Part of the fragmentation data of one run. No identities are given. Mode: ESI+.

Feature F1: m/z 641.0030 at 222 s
Mass	296.2014	311.0255	373.9638	380.9235	399.7285	412.8309	436.8714	455.9939	461.8637	478.8002	480.0132	498.9006	501.9743	513.9220	517.9977	521.8849	523.6866	538.0140	540.0004	544.6735	572.7648	582.0132	602.0233	603.0260	619.9605	622.0491	623.0291	637.9069
Height	46	60	61	45	55	45	46	70	41	44	62	37	39	44	37	52	44	52	35	34	52	38	1000	156	41	42	52	37

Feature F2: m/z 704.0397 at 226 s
Mass	171.0727	176.0604	270.1284	274.1120	274.7884	333.9475	339.0258	354.9304	377.1502	476.7841	506.0638	518.0091	532.2471	540.0056	542.0112	562.0032	577.8682	582.0051	602.0237	605.7026	622.0297	623.3233	643.8784	644.0107	644.0778	646.0119	685.9914	686.1115
Height	57	122	105	96	84	87	127	142	71	56	99	65	129	104	101	63	81	181	533	77	113	85	67	1000	77	73	153	73

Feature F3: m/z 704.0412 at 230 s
Mass	188.9383	272.0674	350.9840	387.1469	394.9526	479.8065	498.8069	511.6731	522.0173	531.0291	554.6213	555.9462	571.7587	576.1918	582.0148	602.0172	603.0355	622.0326	625.1929	632.1789	638.0093	639.9607	644.0083	644.3438	645.0172	646.0181	648.9998	685.9908
Height	135	109	119	82	123	118	130	92	77	116	73	167	126	116	198	567	148	165	99	85	131	90	1000	85	264	123	80	102

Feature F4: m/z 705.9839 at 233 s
Mass	187.9934	263.0598	288.9724	313.0441	322.9846	337.0963	354.0454	380.9322	463.0057	476.1207	498.0087	512.9470	532.8422	538.0111	546.0182	557.7673	570.9333	571.9615	581.9644	582.0231	602.0339	603.0396	611.9772	622.0241	644.0137	645.0178	685.9547	705.9742
Height	95	115	79	84	73	54	87	48	76	66	98	45	59	67	65	62	50	60	60	73	205	68	85	126	1000	127	100	296

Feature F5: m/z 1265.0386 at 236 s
Mass	220.8905	239.1120	428.9876	439.1934	508.7747	533.8423	548.8613	562.9658	589.0687	622.0223	643.9416	644.0198	645.0116	683.6104	772.8501	872.8315	877.4162	894.8524	904.6227	948.8920	1011.7096	1027.8602	1084.2612	1154.9720	1194.4077	1197.5868
Height	76	64	58	61	68	79	65	109	37	61	96	1000	96	56	117	73	79	99	57	53	84	60	140	76	62	72

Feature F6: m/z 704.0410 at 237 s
Mass	196.0288	249.0710	287.9423	297.0275	335.9548	359.8670	371.9710	402.7500	480.7367	503.0588	528.9128	529.9536	550.0604	562.0077	581.9984	602.0095	619.9764	632.7571	644.0117	665.9687	677.9521
Height	83	89	139	98	148	72	112	78	116	88	62	80	62	231	53	178	94	41	1000	75	94

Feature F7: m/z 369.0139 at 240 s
Mass	129.0519	167.0755	191.0562	206.9656	209.0532	215.9081	223.0833	232.8735	243.0005	251.9457	265.9012	279.9777	280.9752	284.2908	288.9799	289.9772	291.9334	295.0178	299.9796	307.0994	345.0210	353.0025	366.1402	366.3748
Height	451	332	411	428	440	520	200	263	349	263	371	349	543	434	480	474	269	457	1000	177	366	251	440	343

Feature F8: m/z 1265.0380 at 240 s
Mass	268.1916	543.7633	568.7433	629.9625	644.0156	644.9989	645.0192	645.9033	646.0345	728.9980	814.4374	814.5828	845.5436	877.8260	884.7316	913.1612	940.7028	968.8684	1008.8987	1070.6161	1073.1088	1108.4125	1167.0988
Height	125	131	55	73	1000	62	86	72	68	73	82	67	40	64	42	41	59	87	109	53	64	40	91

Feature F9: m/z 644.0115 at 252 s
Mass	120.9775	125.0707	175.1045	176.0647	208.9766	270.0053	274.9236	310.9845	317.1916	441.0304	444.7604	455.1924	455.9886	476.7053	477.9916	478.9964	488.8943	506.9288	538.0059	539.9903	541.0065	582.0349	597.9855	602.0253	619.9909	639.9717	640.9915	644.0102
Height	78	94	65	94	56	56	96	60	60	83	58	51	160	68	58	52	92	61	60	121	59	88	68	557	78	106	68	1000

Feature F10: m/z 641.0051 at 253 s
Mass	133.0828	180.0671	188.9180	199.1240	258.0863	272.8358	284.9998	320.1380	327.9605	396.9088	424.9577	432.9814	438.7651	455.9767	470.8237	472.2102	478.9567	501.9606	518.0160	537.9937	540.0004	544.8833	562.0166	582.0208	602.0214	603.0222	603.9708	623.0283
Height	91	114	144	129	173	99	158	140	94	94	89	97	94	94	163	150	91	111	165	107	231	107	112	233	1000	407	173	152

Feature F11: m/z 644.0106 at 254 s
Mass	156.9345	168.8652	224.9477	225.0436	246.9153	280.9830	283.1758	288.9286	306.9429	318.9942	335.9498	340.2281	408.8105	455.9886	457.9899	480.0004	496.5758	506.9344	522.9999	535.9652	538.0394	540.0045	582.0168	602.0295	602.4305	603.0226	641.5169	644.0176
Height	111	87	107	128	88	179	77	113	95	104	106	95	91	88	75	84	82	90	109	94	88	127	142	1000	148	148	84	902

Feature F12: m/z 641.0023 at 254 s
Mass	249.0974	261.8377	269.0789	310.9939	311.9604	318.8360	346.8953	357.1051	392.9170	421.0976	440.8645	442.9226	447.0223	460.8439	495.9933	501.0357	518.0304	524.9195	539.9633	541.0179	602.0266	603.0313	603.1998	604.0073	604.0449	606.3420	622.0004	640.9960
Height	113	107	113	73	90	80	87	98	191	139	99	133	98	102	66	80	84	90	102	145	1000	90	75	78	64	86	131	177

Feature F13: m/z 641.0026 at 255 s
Mass	177.1107	198.9483	227.9519	246.8795	286.9492	295.0683	327.0344	328.0027	394.9565	435.1311	450.9308	452.9489	458.9585	460.9035	470.9756	477.9897	479.8876	502.0202	531.0800	538.0243	539.9973	546.8628	569.8688	582.0131	583.0491	602.0231	603.0435	604.6766
Height	95	101	75	76	105	65	77	113	77	64	63	73	85	108	71	71	80	63	102	95	101	80	79	159	77	1000	74	95

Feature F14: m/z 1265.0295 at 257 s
Mass	158.9642	175.0319	407.8443	431.0537	465.2409	474.9219	515.3116	534.9728	604.2772	622.0154	643.9061	644.0205	645.0188	645.9968	646.0414	674.7473	679.9790	716.7507	752.6565	754.9904	759.9198	814.6298	821.7949	851.2620	862.9924	1074.7366	1148.8141	1202.7603
Height	53	84	63	106	57	69	68	50	49	61	67	1000	170	78	72	56	65	55	86	61	59	65	56	64	69	69	76	54

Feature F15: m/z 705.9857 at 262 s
Mass	323.2686	366.8467	393.9702	408.0913	456.8642	480.6695	484.9775	486.1440	522.9582	537.0002	539.3342	561.9965	574.8270	575.1019	581.9719	582.0301	586.0851	602.0287	621.9999	623.0356	639.9628	644.0087	644.1465	645.0297	645.9417	685.9760	705.9777
Height	119	161	135	158	93	121	107	94	52	59	68	161	64	75	85	107	44	122	44	122	62	1000	65	153	83	135	373

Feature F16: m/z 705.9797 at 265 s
Mass	102.9650	218.9219	245.0228	269.0471	323.1118	323.9577	328.1154	329.2512	340.8530	374.8029	377.1490	489.0506	513.9540	528.0143	538.0658	539.9977	548.9561	560.8690	567.0062	602.0217	623.0213	625.3853	627.0145	628.7009	644.0059	645.0108	665.0563	705.9753
Height	225	126	200	135	172	107	109	97	149	177	111	132	107	107	94	149	139	124	97	317	153	99	94	160	1000	227	115	355

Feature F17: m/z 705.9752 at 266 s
Mass	117.0889	177.0874	186.0325	249.0808	300.9071	321.9805	353.2103	362.9403	373.1249	375.2019	386.7999	412.0808	419.2112	438.7969	450.8058	488.9400	529.8763	558.9701	582.0232	602.0218	622.0305	626.9027	633.0530	643.9358	644.0082	645.0112	685.9662	695.9693
Height	173	115	70	78	95	75	84	71	139	82	97	138	126	61	61	84	95	104	70	71	196	128	60	87	1000	98	145	78

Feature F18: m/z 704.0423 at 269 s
Mass	179.8873	229.0069	249.0032	309.2260	327.2113	427.0506	434.7241	506.8937	510.9152	532.1162	562.8340	564.9138	575.7119	583.6819	590.9861	602.0302	622.0150	623.4769	624.0920	637.0046	644.0038	644.0929	659.9948	677.9916
Height	113	56	76	98	51	51	94	56	91	65	96	39	85	96	54	76	44	35	33	75	1000	49	46	94

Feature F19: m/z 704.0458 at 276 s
Mass	133.0825	144.0713	159.1000	166.0892	175.0984	199.0896	221.1302	231.0502	265.1642	273.0421	309.1867	353.0209	371.2299	383.2717	414.0287	463.2455	472.9807	474.9808	613.2209	616.9926	617.0556	619.0357	622.0291	641.0018	641.3128	642.3624	644.0124	645.0007
Height	125	82	49	72	76	47	80	74	73	58	56	49	44	45	47	57	64	63	50	62	50	48	56	86	61	56	1000	53

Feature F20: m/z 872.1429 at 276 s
Mass	157.0209	176.8787	184.0711	209.0723	251.0149	251.1232	252.1323	253.1236	392.1751	410.4196	430.8303	447.1740	466.1976	470.7877	490.9350	534.9770	535.9483	593.9694	616.7840	644.0092	645.0273	646.9589	671.9395	683.9087	700.8832	717.9843	751.1556	769.0198
Height	90	91	100	71	61	1000	216	62	45	82	105	46	93	52	67	43	48	63	91	523	51	56	52	80	49	45	85	46

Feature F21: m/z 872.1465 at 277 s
Mass	190.8562	239.1986	251.1246	252.1221	264.9373	321.0154	351.1856	357.9853	377.9442	391.1248	411.9289	452.0225	466.8970	523.0269	564.1016	573.1641	603.6597	629.1962	630.5586	643.8386	644.0005	645.0020	649.0667	702.9771	714.9040	748.6776	758.9433	787.7607
Height	147	111	1000	179	166	97	108	85	172	166	89	71	75	91	97	169	67	64	124	72	393	169	94	67	116	78	105	121

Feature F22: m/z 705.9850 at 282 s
Mass	215.9147	221.1384	230.0712	269.0235	313.1755	324.1139	333.1328	351.0444	376.9525	438.1816	480.6803	482.1197	494.3159	529.0236	546.8513	553.8505	587.8868	593.9756	599.0110	601.9897	602.0604	642.9767	644.0260	645.0150	645.0635	663.0952	686.9796	705.9815
Height	100	107	116	104	145	86	91	126	150	100	77	86	163	110	86	123	83	93	120	75	75	144	1000	72	83	80	77	250

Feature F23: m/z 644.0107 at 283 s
Mass	174.9584	217.1050	225.9600	226.0166	274.9391	331.9522	357.3002	364.2831	369.0482	413.9698	451.1067	458.7857	478.1135	492.0075	496.7186	497.9369	514.9678	518.0038	537.0806	582.0133	602.0172	603.0153	617.9563	620.9667	622.0490	639.9704	641.9387	644.0109
Height	96	94	87	92	92	98	130	84	61	104	78	79	67	70	75	71	119	74	72	95	233	103	72	70	112	88	88	1000

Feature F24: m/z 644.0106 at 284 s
Mass	100.9321	133.0901	136.9159	177.1111	220.8737	262.9780	270.9989	280.9780	299.1204	371.9640	378.9604	393.9625	406.8719	435.9665	455.9929	456.0353	478.9655	524.1960	539.9929	541.0298	582.1070	599.9605	601.9262	602.0257	603.0286	619.9620	637.9894	644.0045
Height	156	128	108	133	140	115	144	179	116	104	120	144	103	101	118	109	121	161	126	113	202	140	126	645	302	164	96	1000

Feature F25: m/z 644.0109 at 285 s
Mass	115.9585	229.9146	248.9189	310.9890	314.9840	329.9531	353.0220	354.0020	370.8820	388.8043	399.9151	400.0092	455.9749	517.9844	520.0159	541.9995	553.1929	577.9722	581.9935	597.9633	601.7400	602.0162	602.1658	603.0249	603.0900	604.0150	620.9600	644.0120
Height	88	117	86	126	69	150	131	110	80	77	78	131	121	77	133	96	81	69	94	142	67	1000	104	161	67	101	155	869

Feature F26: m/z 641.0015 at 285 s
Mass	188.9232	309.9824	333.0955	342.9719	352.9370	353.1658	374.0137	396.8591	403.1662	408.6558	426.1492	434.0527	438.2694	457.9655	467.1306	470.9712	479.2480	496.1019	499.2683	527.9957	547.9488	581.9999	601.9093	602.0223	603.0187	622.0101	639.0925	640.9930
Height	87	104	59	36	56	42	99	66	67	73	67	87	64	56	61	44	107	60	65	64	67	79	82	1000	146	59	46	308

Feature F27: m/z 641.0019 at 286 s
Mass	99.9805	118.9116	120.9687	171.9751	175.0945	239.1356	260.9507	275.0437	290.9206	298.9865	300.9771	318.8069	330.9680	334.3448	338.8242	405.0230	425.1599	428.7855	481.9854	534.9587	538.0038	539.0125	540.8034	582.0267	587.1611	602.0294	603.0327	641.0035
Height	73	93	87	85	94	67	69	85	74	88	70	72	129	68	67	81	84	67	74	92	72	73	88	81	82	1000	174	131

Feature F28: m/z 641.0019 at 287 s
Mass	167.9480	233.0072	298.1151	315.0575	319.9913	332.8539	340.8618	345.1771	352.9443	367.0465	368.9410	426.1462	430.9846	494.9516	503.0154	514.9677	518.0167	521.9988	523.0731	536.0179	539.0491	539.9954	578.7200	579.2600	582.9332	602.0322	602.8804	603.0289
Height	174	174	159	131	141	248	159	218	218	156	228	131	176	127	189	226	347	161	112	122	114	154	119	117	164	1000	124	263

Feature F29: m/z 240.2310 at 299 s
Mass	96.0915	109.1116	120.0601	136.1064	178.1164	179.9922	183.1470	183.1693	202.9866	234.9948	240.2289
Height	82	87	45	34	53	45	56	217	45	53	1000

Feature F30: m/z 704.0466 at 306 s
Mass	245.0164	307.0140	319.0713	337.0422	402.7882	409.8304	436.9673	451.9220	467.0566	504.7724	520.9529	539.0349	548.1089	556.9858	562.0357	562.8606	566.8029	581.0435	602.0204	623.9155	643.8909	644.0145	644.9757	645.0277	677.9628	695.9795	700.3954
Height	119	77	140	74	148	109	71	65	90	99	54	65	109	105	45	73	70	55	89	47	83	1000	111	167	63	67	105

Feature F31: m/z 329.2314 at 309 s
Mass	109.0969	159.0236	161.0706	186.8299	188.8288	192.9085	250.9041	254.8717	269.0579	281.1125	291.0637	309.2350	329.2293
Height	153	230	71	115	103	105	71	54	153	91	169	143	1000

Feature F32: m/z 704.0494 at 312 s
Mass	101.9793	118.9929	318.0996	327.0858	372.9547	382.9248	409.0967	414.9596	434.9063	438.2014	470.9773	471.9466	494.9529	528.1082	565.8312	572.9957	602.0297	622.0384	623.0278	629.0428	643.9337	644.0153	645.0125	668.1645	686.1170
Height	147	197	153	156	124	82	200	88	149	109	61	183	200	52	118	113	130	109	92	71	55	1000	336	82	71

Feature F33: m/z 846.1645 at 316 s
Mass	151.1145	164.9979	225.1405	263.0674	277.1276	375.8055	443.1786	484.7473	488.6732	543.0289	545.1137	545.2872	622.0037	636.6777	640.2615	643.9984	644.9816	645.1066	645.9983	648.3149	653.9695	658.9208	695.9588	752.9958	762.9223	768.9374	805.8675
Height	233	106	346	122	70	46	131	111	81	131	44	81	49	79	86	1000	103	45	48	55	103	49	71	95	71	110	34

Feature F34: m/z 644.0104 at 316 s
Mass	241.1128	252.1316	279.9784	313.9531	317.0732	317.1994	323.2336	336.9956	374.9593	397.1655	424.9074	426.2650	430.0049	535.0780	536.2361	539.9989	541.9935	582.0261	589.9516	601.9419	602.0290	603.0225	604.0590	617.9926	637.9825	639.9316	640.9897	644.0137
Height	91	153	101	120	108	83	108	130	83	120	98	103	126	147	180	89	86	137	165	96	1000	172	157	115	98	126	96	678

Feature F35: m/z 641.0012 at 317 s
Mass	163.0872	280.9749	282.8998	316.0523	334.9294	340.2324	343.9665	375.0301	380.8705	421.0168	425.4846	458.0319	472.9606	483.0775	521.9975	538.9916	539.9913	540.5207	541.9957	577.1278	582.0174	601.9321	602.0171	617.9769	619.9731	627.2704	639.2625	641.0057
Height	186	198	70	177	79	168	104	132	132	82	123	104	153	102	135	104	175	119	75	121	233	107	1000	112	74	98	121	263

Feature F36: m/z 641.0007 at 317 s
Mass	111.0781	207.1190	272.9258	302.9579	319.9863	339.9790	341.2482	349.0480	372.0505	384.2511	386.9758	401.8453	414.1673	455.9743	480.9987	506.8419	517.8454	561.0118	581.9494	582.0205	589.1747	602.0228	603.0358	615.0273	637.9911	638.3611	639.2580	641.0037
Height	125	170	82	92	147	120	149	87	87	103	89	116	80	100	132	201	100	78	109	132	130	1000	145	130	120	118	156	149

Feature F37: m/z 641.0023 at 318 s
Mass	161.0263	191.0043	227.1525	229.7975	270.1147	311.1018	313.0100	319.9388	339.8662	368.2003	379.2059	386.1170	392.9908	435.9917	442.7694	455.9958	461.8981	470.9775	532.7842	540.0068	554.9625	582.0002	583.0305	585.8281	592.8440	602.0143	603.9951
Height	143	107	113	52	85	85	103	157	147	168	92	97	158	102	118	307	90	70	83	143	87	102	80	135	70	1000	103

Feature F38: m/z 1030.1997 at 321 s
Mass	224.1619	238.9977	260.1191	310.2039	311.2536	328.7906	409.0329	409.1748	409.3592	410.1752	411.0727	411.1727	430.1637	446.1328	461.0539	479.1219	489.7528	538.7421	575.2321	596.9593	611.0457	644.0322	707.0269	743.3884	826.7960	899.9490	926.9308	929.1933
Height	103	85	92	89	106	108	139	1000	89	677	87	85	115	98	109	87	78	85	149	78	76	168	146	93	78	90	82	115

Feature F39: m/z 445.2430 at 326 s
Mass	111.0433	113.9626	147.0885	155.0712	173.0815	174.1647	179.9660	211.1334	217.0918	222.8103	225.1506	229.9019	243.0058	256.9607	265.1416	275.0298	310.8181	313.1250	323.2181	338.7334	339.0909	345.1511	345.1743	355.0709	355.2140	365.2169	390.2721
Height	537	145	134	1000	297	83	134	176	91	57	77	70	149	105	107	158	80	158	101	78	200	80	94	89	65	81	112

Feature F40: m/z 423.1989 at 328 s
Mass	137.1692	196.8790	211.2066	230.8863	239.0068	252.0695	264.9838	285.2383	286.8185	323.2146	341.2363	355.1672	360.1022	360.2216	419.2204	423.2006
Height	76	76	93	42	49	38	51	118	75	50	85	89	56	46	27	1000

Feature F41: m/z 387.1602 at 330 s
Mass	108.0784	123.1148	132.0886	136.9196	154.9285	172.9416	190.9547	195.9687	197.2335	216.9165	224.1433	261.1723	262.8498	268.0248	297.9414	305.1065	306.0643	306.1076	307.1093	323.1093	325.1188	341.1248	359.1379
Height	335	388	250	1000	950	269	803	204	135	492	212	196	177	338	227	869	227	277	258	577	296	419	534

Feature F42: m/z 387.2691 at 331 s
Mass	136.9191	154.9346	169.0264	172.9361	187.0722	227.0477	250.1388	265.1435	275.0019	323.1129	341.1291	387.2690
Height	138	131	117	68	104	84	125	49	99	93	114	1000

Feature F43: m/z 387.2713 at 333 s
Mass	147.0795	186.9139	193.0233	214.8711	215.0272	225.1213	230.8779	241.9884	282.8906	303.1823	305.0991	341.1332	347.1543	359.1911	378.0537	387.2693
Height	113	139	128	186	105	146	148	221	109	174	71	98	122	77	92	1000

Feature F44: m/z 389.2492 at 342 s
Mass	121.0644	136.9198	149.0269	175.0122	193.9354	243.9140	257.1279	263.2345	267.0591	268.8938	285.1417	300.9826	309.0068	310.8665	314.1145	350.1411	367.1487	371.1937	372.2657	387.1692	389.2496
Height	149	81	310	138	141	103	110	128	59	44	78	114	112	53	103	40	72	140	82	65	1000

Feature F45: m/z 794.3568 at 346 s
Mass	256.9495	292.1964	325.1463	433.0460	442.9407	464.0709	467.0482	477.0354	494.2270	512.1255	515.4741	533.0672	533.2759	577.2786	614.2756	627.9644	639.0021	641.0805	674.9562	677.0504	698.9928	707.3253	715.0402	731.9524	734.3398	747.9956	781.9359	794.3645
Height	105	90	129	111	153	93	111	94	152	87	110	156	101	108	88	94	102	88	99	91	118	90	115	119	429	124	159	1000

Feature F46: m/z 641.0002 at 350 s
Mass	155.9414	215.0011	253.1965	299.9177	308.9862	311.1641	339.1893	344.1547	349.2226	379.1253	386.1176	425.1585	440.0199	446.0970	477.9867	517.9866	527.9656	539.9977	582.0141	597.3151	599.0037	599.1010	602.0190	602.3906	603.0054	622.0320	639.2828
Height	192	110	126	152	196	121	86	88	97	77	168	77	88	112	73	114	110	125	205	99	86	81	1000	104	70	64	152

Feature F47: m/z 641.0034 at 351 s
Mass	129.0646	164.9184	230.9143	310.2971	315.3891	339.1522	339.2070	351.9774	354.9945	416.7558	442.8578	446.0834	455.9813	459.1760	476.7379	487.0501	503.8823	516.9860	517.9983	542.0394	580.1064	583.0119	593.0466	602.0139	602.2202	603.0206	604.0206	639.2893
Height	185	157	160	127	82	174	141	169	146	124	176	87	110	164	146	117	134	164	216	129	148	214	136	1000	101	434	167	232

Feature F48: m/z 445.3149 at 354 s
Mass	150.8918	175.1060	203.0305	231.9691	233.9451	239.1504	282.0051	323.2248	341.2303	344.2263	363.1866	365.1467	371.0079	393.1884	404.6846	419.1809	440.8632	443.3693	445.3106
Height	62	119	100	130	99	102	45	73	90	119	64	80	75	105	125	41	31	90	1000

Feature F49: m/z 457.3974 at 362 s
Mass	96.0826	136.9208	138.9229	158.0819	159.0785	170.1510	202.1389	205.0893	283.3056	295.1383	307.2551	311.1685	314.2798	328.1734	331.2156	380.3213	380.6605	398.3273	399.1742	411.2488	457.3981
Height	208	158	132	292	172	124	107	166	120	80	55	126	181	225	132	326	78	464	76	160	1000

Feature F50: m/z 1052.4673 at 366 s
Mass	274.1186	298.2415	341.0103	349.1302	407.2248	417.1868	465.0412	487.2184	490.2751	528.1708	536.6382	552.3214	574.6274	611.3435	615.3297	673.2621	721.2994	739.0123	745.1248	804.9738	859.4089	902.9875	937.4152	969.0112	971.1150	986.9552	992.4441	1052.4769
Height	184	128	120	124	122	104	102	120	114	166	166	112	98	172	130	98	134	100	98	136	126	112	118	108	124	122	126	1000

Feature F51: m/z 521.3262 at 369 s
Mass	102.0358	117.0348	128.0121	132.0436	133.0325	150.0552	151.0583	157.0597	160.0419	161.0416	179.0371	180.0391	181.0250	184.0664	185.1349	190.0153	192.0370	193.0217	207.0339	220.0228	247.0764	256.2621	257.2731	266.0708	280.2602	298.2699	312.2385	427.2484
Height	51	63	51	82	153	138	45	150	54	52	209	71	45	46	46	53	84	46	70	54	48	1000	91	45	60	52	115	51

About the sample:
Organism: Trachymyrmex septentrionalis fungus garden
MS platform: maXis
Extract: DCM:MeOH 2:1
Material: fungus garden
Method: C18 UHPLC, maXis Q-TOF ESI
Title: 20180213 NSF FGA metadata MassIVE
